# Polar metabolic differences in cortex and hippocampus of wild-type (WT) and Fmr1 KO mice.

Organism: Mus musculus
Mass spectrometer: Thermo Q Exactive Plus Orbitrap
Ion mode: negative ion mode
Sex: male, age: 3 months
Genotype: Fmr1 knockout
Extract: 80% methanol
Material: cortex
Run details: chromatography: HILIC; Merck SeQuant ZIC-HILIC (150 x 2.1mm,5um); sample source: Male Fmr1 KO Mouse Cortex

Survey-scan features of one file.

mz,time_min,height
344.076,7.88,4.4e4
242.034,7.88,3.9e4
171.066,7.88,3.8e4
73.904,7.88,3.8e4
92.927,7.88,3.5e4
82.040,7.88,3.4e4
388.025,7.88,2.7e5
429.142,7.88,1.4e5
412.073,7.88,8.9e4
428.146,7.88,3.9e4
413.111,7.88,3.7e4
274.177,7.88,3.4e4
78.918,7.90,3.5e5
119.034,7.90,1.5e5
193.815,7.90,5.2e4
112.011,7.90,4.1e4
146.045,7.90,3.8e4
457.101,7.90,3.3e4
220.082,7.91,7.9e4
246.057,7.91,3.9e4
677.144,7.91,3.8e4
170.045,7.93,3.6e5
85.028,7.93,3.4e5
71.012,7.93,2.7e5
281.081,7.93,2.6e5
321.002,7.93,2.0e5
319.003,7.93,1.7e5
141.091,7.93,6.0e4
191.067,7.93,5.4e4
467.056,7.93,4.9e4
295.072,7.93,4.4e4
211.083,7.93,4.3e4
486.151,7.93,3.9e4
556.169,7.93,2.7e5
439.090,7.93,8.7e4
261.055,7.93,5.0e4
228.009,7.95,2.7e5
254.698,7.95,2.7e5
74.023,7.95,1.8e5
157.036,7.95,1.5e5
83.012,7.95,1.5e5
253.131,7.95,1.3e5
100.011,7.95,6.2e4
254.933,7.95,5.7e4
252.935,7.95,4.6e4
72.797,7.95,4.1e4
381.542,7.95,3.8e4
145.002,7.95,3.6e4
487.148,7.95,1.6e5
536.068,7.95,1.0e5
172.009,7.97,2.3e5
239.077,7.97,1.4e5
201.801,7.97,1.0e5
226.984,7.97,6.0e4
234.696,7.97,4.6e4
78.965,7.97,4.6e4
273.947,7.97,4.0e4
586.141,7.98,1.4e5
450.030,7.98,5.2e4
164.835,8.00,1.4e5
538.084,8.00,1.4e5
198.025,8.00,8.7e4
102.018,8.00,6.9e4
332.557,8.00,6.1e4
190.050,8.00,4.3e4
345.998,8.00,4.1e4
73.568,8.00,3.8e4
368.037,8.00,1.6e5
406.011,8.00,5.9e4
226.048,8.02,3.5e5
96.968,8.02,3.0e5
152.995,8.02,2.4e5
125.000,8.02,1.4e5
256.050,8.02,1.2e5
129.055,8.02,8.4e4
89.026,8.02,6.6e4
91.029,8.02,4.9e4
72.008,8.02,4.0e4
174.040,8.02,3.9e4
576.031,8.03,1.4e5
293.076,8.03,9.6e4
443.121,8.03,6.3e4
375.153,8.03,3.7e4
386.035,8.03,3.2e4
71.012,8.04,2.4e5
428.110,8.04,9.9e4
167.010,8.04,9.5e4
119.053,8.04,7.4e4
73.568,8.04,7.0e4
227.015,8.04,6.6e4
168.042,8.04,6.3e4
230.019,8.04,6.2e4
715.102,8.04,5.2e4
161.045,8.04,4.4e4
220.146,8.04,4.1e4
158.846,8.04,3.8e4
404.015,8.05,1.4e5
578.028,8.05,4.5e4
267.066,8.05,3.6e4
145.061,8.07,2.8e5
86.514,8.07,1.9e5
77.015,8.07,1.3e5
406.022,8.07,1.2e5
698.079,8.07,8.0e4
188.020,8.07,8.0e4
950.223,8.07,7.6e4
98.966,8.07,7.2e4
241.072,8.07,6.6e4
317.112,8.07,5.6e4
236.105,8.07,3.8e4
425.036,8.07,1.0e5
408.012,8.07,5.4e4
300.085,8.07,4.6e4
168.035,8.09,1.7e5
955.259,8.09,5.3e4
245.087,8.09,4.6e4
177.040,8.09,4.6e4
696.127,8.09,4.4e4
299.105,8.09,3.3e4
346.127,8.10,1.0e5
346.260,8.10,1.0e5
644.269,8.10,5.6e4
211.001,8.12,3.7e5
196.054,8.12,2.3e5
542.059,8.12,1.7e5
88.012,8.12,1.3e5
865.299,8.12,9.1e4
554.211,8.12,7.7e4
919.206,8.12,7.0e4
213.016,8.12,5.7e4
93.044,8.12,5.5e4
734.229,8.12,5.4e4
411.166,8.12,5.3e4
239.067,8.12,5.2e4
824.189,8.12,4.5e4
138.019,8.12,4.4e4
334.324,8.12,3.6e4
556.210,8.12,3.3e4
478.129,8.12,9.4e4
286.105,8.12,3.6e4
88.036,8.14,3.3e5
346.008,8.14,1.3e5
297.108,8.14,1.1e5
192.990,8.14,9.5e4
795.178,8.14,8.9e4
229.000,8.14,8.3e4
559.248,8.14,7.4e4
346.270,8.14,7.1e4
690.317,8.14,5.4e4
153.091,8.14,4.9e4
228.987,8.14,3.9e4
242.221,8.14,3.2e4
346.027,8.14,2.3e5
346.090,8.14,1.4e5
346.103,8.14,1.0e5
650.307,8.14,4.4e4
88.044,8.16,1.7e5
130.056,8.16,1.7e5
284.089,8.17,1.3e5
327.087,8.17,6.2e4
365.052,8.17,5.0e4
285.271,8.17,3.4e4
499.108,8.19,2.9e5
88.030,8.19,1.9e5
88.012,8.19,1.8e5
649.304,8.19,1.3e5
739.266,8.19,1.2e5
518.235,8.19,8.1e4
785.410,8.19,7.9e4
170.041,8.19,5.1e4
430.148,8.19,4.6e4
241.092,8.19,4.5e4
232.102,8.19,4.4e4
125.096,8.19,3.3e4
346.073,8.19,3.9e5
523.271,8.19,1.7e5
232.082,8.19,9.6e4
299.088,8.19,9.3e4
341.052,8.19,3.3e4
392.201,8.21,3.1e5
131.058,8.21,2.9e5
152.043,8.21,2.9e5
129.091,8.21,2.3e5
124.987,8.21,2.3e5
97.027,8.21,2.1e5
654.340,8.21,2.0e5
88.047,8.21,1.8e5
174.012,8.21,1.8e5
345.846,8.21,1.1e5
924.242,8.21,8.4e4
341.150,8.21,7.9e4
185.117,8.21,7.0e4
168.017,8.21,5.7e4
870.334,8.21,5.6e4
220.146,8.21,4.6e4
435.173,8.21,4.2e4
142.050,8.21,3.4e4
558.065,8.21,2.1e5
299.079,8.21,4.0e4
112.987,8.23,2.6e5
